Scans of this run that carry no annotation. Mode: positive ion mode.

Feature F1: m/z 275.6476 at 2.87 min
m/z;intensità
216.9815;38
190.9688;100
184.0791;68
174.9887;25
172.9578;79
172.9250;26
154.9463;36
136.9375;80
125.0031;50
110.9819;37
107.0921;27
104.1145;58
98.9929;48
97.9737;23
95.0915;24
86.1047;67
81.0793;24
79.0579;34

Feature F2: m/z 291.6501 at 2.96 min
m/z;intensità
216.9826;51
198.9722;40
190.9680;55
184.0767;80
180.9601;40
172.9571;41
162.9500;19
154.9469;52
136.9376;32
131.0086;24
125.0061;59
118.9271;24
104.1131;100
98.9914;18
95.0576;14
91.0597;16
86.1041;97
79.0611;16

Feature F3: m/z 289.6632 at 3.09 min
m/z;intensità
240.1038;16
228.9802;17
216.9845;30
199.9431;15
198.9704;26
190.9683;70
184.0790;80
181.0280;19
180.9645;15
172.9565;35
154.9479;67
136.9369;44
125.0058;62
107.0912;14
104.1136;60
102.0964;23
98.9910;18
86.1046;100

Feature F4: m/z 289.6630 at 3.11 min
m/z;intensità
240.1028;28
216.9836;25
208.9417;12
198.9693;17
190.9659;62
185.0823;12
184.0781;100
181.0287;15
172.9555;57
167.0294;12
154.9464;58
139.0383;18
136.9378;49
131.0051;15
125.0051;46
104.1137;86
86.1045;93
81.0783;14

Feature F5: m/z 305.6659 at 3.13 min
m/z;intensità
240.1038;29
228.9859;14
216.9790;31
198.9721;19
190.9664;55
184.0780;100
180.9603;25
172.9587;69
154.9458;57
136.9377;75
131.0080;17
125.0057;84
104.1123;88
98.9907;22
91.0612;25
86.1032;77
81.0774;13
79.0632;18

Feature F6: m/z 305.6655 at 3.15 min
m/z;intensità
240.1072;17
216.9838;57
210.9734;18
198.9712;36
190.9674;85
184.0771;94
180.9629;31
172.9565;62
154.9464;49
136.9390;35
125.0053;60
118.9257;24
105.0501;18
104.1142;72
98.9901;38
91.0620;31
86.1040;100
79.0623;17

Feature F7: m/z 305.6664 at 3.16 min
m/z;intensità
240.1029;24
217.9892;16
216.9836;28
198.9713;35
190.9656;77
184.0773;89
180.9606;36
172.9564;43
165.0154;24
154.9456;37
149.0170;14
136.9363;48
125.0049;64
112.9995;42
110.9831;14
104.1145;100
98.9898;28
86.1034;96

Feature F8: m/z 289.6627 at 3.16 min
m/z;intensità
216.9835;12
198.9716;45
190.9653;74
185.0801;18
184.0781;100
180.9626;31
175.0004;14
172.9574;54
154.9471;49
136.9369;65
135.9448;12
131.0067;18
125.0058;52
118.9291;25
104.1133;52
98.9902;20
91.0599;16
86.1044;57

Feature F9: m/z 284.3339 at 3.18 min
m/z;intensità
284.3365;100
228.9800;5
216.9915;6
210.9662;6
198.9748;6
190.9654;16
184.0764;9
172.9558;25
156.9788;6
154.9472;33
148.0418;5
136.9356;21
118.9274;11
116.9779;6
104.1132;21
102.9803;5
98.9915;8
86.1027;19

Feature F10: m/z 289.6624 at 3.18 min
m/z;intensità
240.1033;29
216.9839;25
198.9787;16
190.9674;100
185.0795;16
184.0776;66
172.9585;84
165.0004;17
162.9519;18
154.9500;47
136.9356;37
125.0050;43
118.9265;25
112.9983;19
104.1135;86
98.9915;19
86.1041;35
79.0626;35

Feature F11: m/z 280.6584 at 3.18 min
m/z;intensità
240.1057;12
228.9843;19
216.9819;23
210.9722;19
208.9766;9
198.9723;16
190.9681;100
184.0792;73
180.9596;19
172.9579;81
154.9470;85
149.0148;15
136.9369;93
131.0081;13
125.0054;38
118.9285;30
104.1125;34
86.1031;38

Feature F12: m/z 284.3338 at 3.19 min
m/z;intensità
284.3353;100
190.9672;52
187.0684;9
184.0793;28
172.9571;62
154.9456;43
136.9366;97
133.9958;12
128.9945;15
118.9258;43
116.9978;10
104.1139;28
97.9720;10
86.1045;31
85.1121;12
83.0915;14
81.0772;19
79.0635;10

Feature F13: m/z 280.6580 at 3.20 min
m/z;intensità
228.9833;11
216.9818;24
192.9634;16
190.9662;100
184.0789;68
180.9615;14
172.9561;74
162.9504;14
154.9462;92
136.9361;87
130.0362;11
125.0055;55
118.9279;48
112.9981;18
104.1134;55
98.9905;18
95.0922;14
86.1039;47

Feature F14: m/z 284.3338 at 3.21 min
m/z;intensità
284.3352;70
198.9743;42
190.9641;90
184.0794;55
172.9564;100
158.9428;12
156.9791;19
154.9462;76
149.0171;20
146.0784;12
136.9351;85
131.0095;15
121.1077;12
118.9269;72
112.9958;16
104.1115;37
86.1052;15
74.9432;13

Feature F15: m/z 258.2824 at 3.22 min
m/z;intensità
254.9639;8
252.9502;13
228.9813;11
216.9802;13
210.9738;16
201.0851;7
200.9865;7
192.9618;18
190.9667;65
174.9941;9
172.9579;100
154.9463;61
136.9378;56
136.9169;9
133.9816;7
118.9256;46
104.1122;14
86.1043;13

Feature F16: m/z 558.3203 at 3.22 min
m/z;intensità
418.3045;22
417.3003;91
415.3241;27
228.9767;22
190.9657;34
184.0779;98
172.9549;28
125.0057;52
119.0906;32
105.0742;72
105.0497;23
104.1144;58
95.0913;64
93.0781;32
91.0610;98
86.1041;97
81.0782;100
79.0595;50

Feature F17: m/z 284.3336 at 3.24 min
m/z;intensità
284.3318;100
216.9786;24
208.9719;22
194.9611;19
192.9643;20
190.9686;75
184.0787;27
172.9560;80
154.9466;60
149.0174;24
147.0000;20
140.9289;19
136.9355;85
125.0046;39
118.9269;37
112.9988;20
104.1131;56
86.1034;52

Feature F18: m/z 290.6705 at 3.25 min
m/z;intensità
240.1025;50
228.9873;21
216.9841;22
210.9758;17
208.9444;33
198.9736;22
190.9652;33
184.0803;66
180.9634;21
173.9260;19
172.9556;51
162.9530;16
154.9467;84
136.9348;100
125.0072;56
104.1132;78
98.9914;29
86.1028;72

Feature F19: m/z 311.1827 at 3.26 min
m/z;intensità
273.9829;29
259.0128;28
258.0035;29
216.9800;29
215.9971;39
199.9392;33
197.9843;34
190.9676;76
184.0778;59
180.9620;38
172.9561;89
136.9352;72
131.0049;36
125.0057;54
104.1138;100
98.9928;35
95.0905;28
86.1028;76

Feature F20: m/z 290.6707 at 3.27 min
m/z;intensità
240.1038;17
228.9836;15
216.9817;14
215.9984;22
208.9762;14
190.9677;47
184.0786;37
180.9633;16
179.9794;16
172.9560;45
154.9464;97
136.9355;100
131.0065;14
125.0050;18
118.9247;24
112.9972;15
104.1134;61
86.1027;23

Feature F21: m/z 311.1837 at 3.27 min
m/z;intensità
246.9917;22
223.9989;21
216.9818;30
216.0007;45
199.9464;24
197.9831;24
190.9661;100
187.9342;21
184.0761;94
172.9560;58
156.0766;18
154.9452;96
136.9361;26
125.0052;41
118.9253;22
104.1136;92
102.0974;44
86.1026;31

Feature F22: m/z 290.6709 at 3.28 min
m/z;intensità
268.9987;11
258.0467;14
240.1029;14
216.9796;18
215.9992;11
211.0396;12
190.9692;48
184.0781;32
179.9731;12
174.9893;14
172.9578;92
154.9476;46
136.9374;100
125.0052;26
118.9262;13
104.1124;29
86.1033;25
79.0631;12

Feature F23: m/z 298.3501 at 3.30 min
m/z;intensità
298.3491;78
216.9797;17
210.9754;11
208.9751;12
194.9601;14
190.9677;97
184.0746;28
180.9635;11
172.9573;73
154.9462;100
142.9829;10
136.9364;54
125.0055;11
118.9262;33
112.9985;9
104.1125;43
102.9282;14
86.1035;14

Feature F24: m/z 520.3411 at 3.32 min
m/z;intensità
185.0815;5
184.0781;100
125.0057;51
104.1134;37
98.9911;8
86.1036;59

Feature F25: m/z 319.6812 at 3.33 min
m/z;intensità
319.6837;21
240.1043;25
216.9836;42
198.9702;24
190.9666;47
184.0771;100
180.9637;22
172.9588;47
154.9474;90
136.9375;43
125.0052;59
120.9412;13
118.9266;22
104.1143;51
98.9901;21
86.1032;43
83.0917;18
81.0776;16

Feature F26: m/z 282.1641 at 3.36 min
m/z;intensità
228.9803;31
216.9794;29
210.9709;25
190.9678;64
184.0791;55
172.9566;100
162.9549;15
158.9420;22
154.9461;73
149.0203;16
136.9373;78
131.0062;25
118.9245;35
115.9692;17
112.9975;18
104.1126;70
102.9342;18
86.1028;37

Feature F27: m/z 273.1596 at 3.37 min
m/z;intensità
216.9848;16
198.9750;7
193.9624;6
192.9598;6
190.9672;82
180.9610;12
175.1178;6
172.9584;61
162.9441;7
154.9458;100
152.1119;6
136.9368;92
133.0666;5
120.9880;7
118.9258;57
104.1148;18
100.0297;5
86.1039;13

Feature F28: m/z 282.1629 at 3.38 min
m/z;intensità
228.9875;17
228.8978;13
216.9811;19
210.9748;15
198.9695;15
190.9662;100
184.0738;41
180.9655;12
172.9553;63
154.9488;86
152.9122;14
138.9316;12
136.9356;66
125.0061;24
118.9258;68
112.9960;12
104.1128;22
86.1026;44

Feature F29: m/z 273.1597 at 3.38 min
m/z;intensità
228.9869;8
216.9882;10
198.9757;7
190.9670;74
187.1125;10
184.0775;11
180.9632;18
172.9555;69
156.9536;11
154.9480;88
150.0331;8
139.0389;7
136.9356;100
118.9250;37
104.1146;51
102.9277;8
83.0938;7
81.0783;8

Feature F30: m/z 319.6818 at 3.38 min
m/z;intensità
217.9944;30
216.9809;31
190.9657;33
184.0763;60
180.9577;17
174.9886;21
172.9613;37
154.9457;41
154.9241;25
136.9407;27
128.9932;21
125.0071;63
118.9233;39
117.0000;25
104.1137;100
98.9907;18
86.1045;69
79.0649;17

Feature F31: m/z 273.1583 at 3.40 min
m/z;intensità
246.9895;13
218.9964;10
216.9850;21
210.9731;23
192.9644;12
190.9658;100
184.9203;13
184.0816;15
180.9640;12
177.0172;11
172.9561;90
172.0380;10
154.9465;93
137.9404;11
136.9375;96
125.0023;13
118.9273;23
104.1132;34

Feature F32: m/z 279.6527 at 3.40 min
m/z;intensità
228.9829;10
216.9787;12
213.9278;10
192.9150;11
190.9663;68
184.0818;22
180.9604;16
172.9561;100
154.9458;78
149.0258;57
136.9353;26
125.0056;24
121.0320;10
118.9261;25
112.9984;13
104.1141;28
102.9363;10
86.1028;28

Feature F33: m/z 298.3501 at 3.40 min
m/z;intensità
298.3501;100
282.2892;18
216.9734;22
210.9707;20
208.9777;28
199.9437;17
190.9659;60
184.0819;17
180.9620;30
172.9563;48
161.0569;16
154.9463;87
136.9373;49
136.9144;18
133.0258;15
86.1055;42
84.9659;32
81.0777;15

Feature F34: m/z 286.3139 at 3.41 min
m/z;intensità
234.9989;28
218.9967;17
216.9837;24
216.0013;29
208.9392;24
190.9664;98
184.0824;32
174.9936;17
172.9582;73
162.1028;18
156.9813;22
154.9445;67
147.0093;19
136.9353;100
122.9615;17
119.0175;20
98.9870;18
86.1010;29

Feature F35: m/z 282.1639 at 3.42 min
m/z;intensità
228.9834;16
217.9873;14
210.9753;13
199.9825;12
198.9686;14
192.9616;19
190.9671;100
184.0794;51
172.9545;45
154.9451;69
136.9357;79
125.0028;18
118.9270;26
112.9949;11
105.1165;11
104.1143;44
91.0608;11
86.1032;29

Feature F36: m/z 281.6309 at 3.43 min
m/z;intensità
234.9954;18
228.9388;22
216.9871;27
210.9722;28
210.9225;15
198.9727;27
192.9647;20
190.9668;91
184.0805;46
172.9586;87
154.9439;100
154.9232;27
154.8668;15
136.9356;98
125.0076;28
118.9272;69
104.1133;69
86.1039;55

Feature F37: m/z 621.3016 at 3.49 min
m/z;intensità
619.4375;83
361.2769;8
323.2758;11
322.2731;100
283.0209;7
184.0765;87
154.9464;8
125.0044;34
119.0926;8
107.0926;11
105.0757;13
104.1120;7
98.9873;13
95.0924;10
91.0621;11
86.1036;42
81.0779;15
79.0615;12

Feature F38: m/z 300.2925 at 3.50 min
m/z;intensità
300.2947;37
283.2755;28
282.2814;35
192.9644;14
190.9664;100
172.9564;62
165.0077;16
154.9468;76
149.0175;16
136.9362;76
118.9268;17
104.1138;49
95.0905;79
93.0771;17
86.1053;20
83.0926;30
81.0761;41
79.0611;19

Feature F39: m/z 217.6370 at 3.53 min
m/z;intensità
197.1214;12
167.0294;17
158.0216;15
149.0176;32
146.9998;18
140.9938;12
135.1196;27
133.9358;19
131.0063;100
119.0946;12
116.9902;16
105.0734;14
95.0930;25
95.0575;15
92.0640;11
82.9877;23
81.0784;79
79.0614;12

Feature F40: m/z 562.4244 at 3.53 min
m/z;intensità
562.4214;27
475.2151;8
337.2054;8
243.0993;5
190.9694;12
185.0877;7
184.0777;64
172.9561;15
154.9499;9
143.0168;6
125.0058;74
104.1139;90
98.9917;12
95.0912;7
87.1051;9
86.1036;100
81.0776;8
79.0620;12

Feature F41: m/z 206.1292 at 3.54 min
m/z;intensità
178.9908;11
177.1784;13
168.9937;19
167.0261;23
155.0886;11
145.0263;16
143.0130;14
131.0081;17
118.0821;13
116.9957;30
102.9767;21
95.9590;11
91.0563;12
84.9668;100
82.0802;11
81.0761;23
79.0636;34
74.9912;13

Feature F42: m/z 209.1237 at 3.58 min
m/z;intensità
187.0309;15
173.1281;14
172.1055;20
160.1178;16
153.0250;19
149.0202;24
137.0151;15
125.0420;15
106.0785;20
105.0755;16
105.0066;16
104.0488;14
98.9789;18
93.0766;23
91.0613;36
84.9663;100
81.0806;18
79.0613;22

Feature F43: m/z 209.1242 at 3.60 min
m/z;intensità
209.1272;10
191.0421;11
185.0596;14
138.9966;16
135.0021;19
131.0070;27
130.9319;10
119.0068;12
117.0753;14
106.0849;15
105.0826;13
105.0506;32
102.9769;24
98.9825;14
93.0813;10
91.0620;57
84.9673;100
79.0605;17

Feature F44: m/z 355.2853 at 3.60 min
m/z;intensità
355.2904;100
337.2028;16
266.9735;11
205.0514;17
190.9670;27
184.0759;20
161.1378;27
149.0169;14
136.9376;14
123.0622;11
121.1039;12
105.0512;14
97.1080;16
95.0927;73
93.0760;22
91.0590;14
81.0783;73
79.0635;21

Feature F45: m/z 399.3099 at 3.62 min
m/z;intensità
399.3090;100
352.3656;5
334.6873;5
192.9620;6
190.9632;7
189.0453;5
188.0279;7
186.9734;5
155.0645;6
154.9520;6
145.1136;9
137.9428;6
136.9366;9
104.1141;6
86.1008;14
83.9865;5
81.0781;8
79.0617;7

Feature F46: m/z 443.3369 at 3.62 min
m/z;intensità
443.3348;100
441.3502;4
352.2551;5
344.9616;4
299.1204;4
289.1190;4
272.8878;5
246.9907;6
210.9712;4
209.0247;5
190.9685;16
177.0181;4
172.9592;10
136.9339;6
129.0622;4
107.0912;5
93.0755;5
81.0750;4

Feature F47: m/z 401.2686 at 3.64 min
m/z;intensità
401.2660;25
399.3112;100
399.2621;9
354.0648;6
353.2292;8
285.0112;7
190.9680;8
184.0794;9
154.9484;7
139.0065;8
129.0209;9
119.0882;6
118.9256;6
105.0716;8
98.9907;6
91.0611;8
85.0376;6
81.0795;7

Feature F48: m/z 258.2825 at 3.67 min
m/z;intensità
258.2823;100
256.2643;41
252.9574;16
234.9459;16
219.0832;13
210.9286;12
198.9289;11
174.9131;13
172.9502;20
168.9574;13
147.9749;16
139.9662;13
136.9617;14
118.9715;21
118.9207;13
118.0641;11
102.0997;26
88.0633;14

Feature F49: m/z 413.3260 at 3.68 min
m/z;intensità
413.3249;100
373.0833;8
338.2205;10
332.2354;13
331.2228;26
313.2056;8
252.9151;8
250.0502;6
195.8952;7
190.9680;20
180.9720;8
172.9556;7
158.9778;10
142.0882;6
135.0874;7
119.0956;14
118.9266;12
82.0880;7

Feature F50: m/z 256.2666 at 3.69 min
m/z;intensità
256.2668;100
210.9747;4
183.9166;4
158.9830;6
149.9484;8
143.0753;4
136.9549;4
135.9736;10
132.9792;4
116.9785;10
115.9721;7
102.0959;12
95.0954;4
93.9637;6
89.0873;5
88.0838;9
86.0675;4
81.0828;5

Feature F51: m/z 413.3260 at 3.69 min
m/z;intensità
413.3264;100
349.2279;15
332.2195;10
331.2174;31
313.2028;18
275.0510;7
211.1164;7
208.9830;9
190.9638;18
172.9577;34
167.0307;7
154.9451;12
149.0157;12
140.9289;7
118.9277;10
115.0850;8
86.1059;10
84.9681;12

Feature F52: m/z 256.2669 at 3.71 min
m/z;intensità
256.2674;100
196.2047;5
190.0078;7
175.9892;5
148.9481;6
136.9348;7
135.9695;6
127.9799;5
123.0859;5
118.9715;5
117.9872;5
116.9765;9
102.0963;12
95.0892;6
93.0739;5
88.0836;16
83.0929;5
81.0780;6

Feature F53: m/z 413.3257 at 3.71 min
m/z;intensità
413.3258;100
387.2443;11
332.2209;26
331.2223;36
314.2062;12
295.2028;12
288.9175;11
222.8908;14
200.9512;12
196.9802;12
190.9666;43
190.9085;11
172.9576;11
154.9481;16
108.0549;11
107.0569;10
104.1133;16
86.1046;15

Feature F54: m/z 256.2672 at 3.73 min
m/z;intensità
256.2668;100
252.9511;11
215.1618;5
190.0043;11
172.9615;6
169.9334;7
166.9882;5
164.9764;7
157.9790;6
154.9998;5
148.9828;4
130.1293;5
116.9765;6
108.9860;5
102.0984;14
92.9556;6
88.0823;11
81.0776;5

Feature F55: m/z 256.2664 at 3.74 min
m/z;intensità
256.2684;100
253.9008;5
166.9900;7
149.9480;7
145.9686;6
136.9651;5
136.9375;6
134.9904;6
133.9959;5
128.1129;8
115.9694;7
102.1006;8
95.0982;7
95.0537;5
83.0929;15
83.0259;7
81.0735;7
79.0639;6

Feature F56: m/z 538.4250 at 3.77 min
m/z;intensità
538.4196;30
536.4136;5
395.3512;5
284.3012;5
210.9695;6
185.0824;4
184.0775;59
172.9571;6
166.0631;5
161.0621;5
126.0095;10
125.0039;52
105.1174;10
104.1136;66
98.9881;10
89.0691;8
86.1031;100
85.1012;5

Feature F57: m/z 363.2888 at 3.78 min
m/z;intensità
363.2901;100
339.2285;19
331.2274;20
266.9566;11
201.0488;14
190.9703;27
172.9592;24
171.1248;16
154.9465;17
149.0205;18
112.0578;15
104.1114;14
94.0474;24
93.0286;53
91.0643;15
88.0453;13
81.0805;14
79.0618;15

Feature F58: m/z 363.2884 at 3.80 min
m/z;intensità
363.2885;100
353.2108;13
339.2202;16
303.1954;12
246.9310;15
223.0486;14
190.0367;14
172.9597;39
167.0262;32
162.1180;13
154.9510;21
136.9522;13
136.9374;19
110.9846;21
93.0745;18
91.0649;19
79.0611;32
75.0183;15

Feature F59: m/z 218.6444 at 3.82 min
m/z;intensità
167.0292;17
167.0031;14
166.0342;15
150.0209;14
149.0174;28
146.1145;15
144.9863;15
131.0084;100
127.0995;16
117.9910;16
109.1071;25
107.0930;19
98.9793;17
95.0933;21
93.0783;21
91.0556;20
83.0920;20
81.0772;17

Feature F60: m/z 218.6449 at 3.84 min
m/z;intensità
217.1051;15
217.0694;11
191.0794;10
189.1343;13
186.1424;12
167.0287;30
165.0285;11
149.0173;100
143.0246;11
138.1378;11
131.0071;36
127.9857;10
112.9973;9
107.0923;9
105.0781;10
100.9980;9
90.9826;13
81.0770;34

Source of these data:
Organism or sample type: Mus musculus
Instrument: impact
Preparation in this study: Tissue homogenized in 50% methanol (aqueous) then 3:1 dichloromethane:methanol (organic); UHPLC C8 column, water/acetonitrile with 0.1% formic acid; Bruker Maxis Impact HD QTOF, positive mode, data-dependent MS/MS.
Time: 8 weeks post-infection
Material: ear tissue, lesion site or matched center
Treatment: Leishmania major infection
Extract: organic (dichloromethane:methanol 3:1)
Dataset: Leishmania major ear infection Apr 2017
Repository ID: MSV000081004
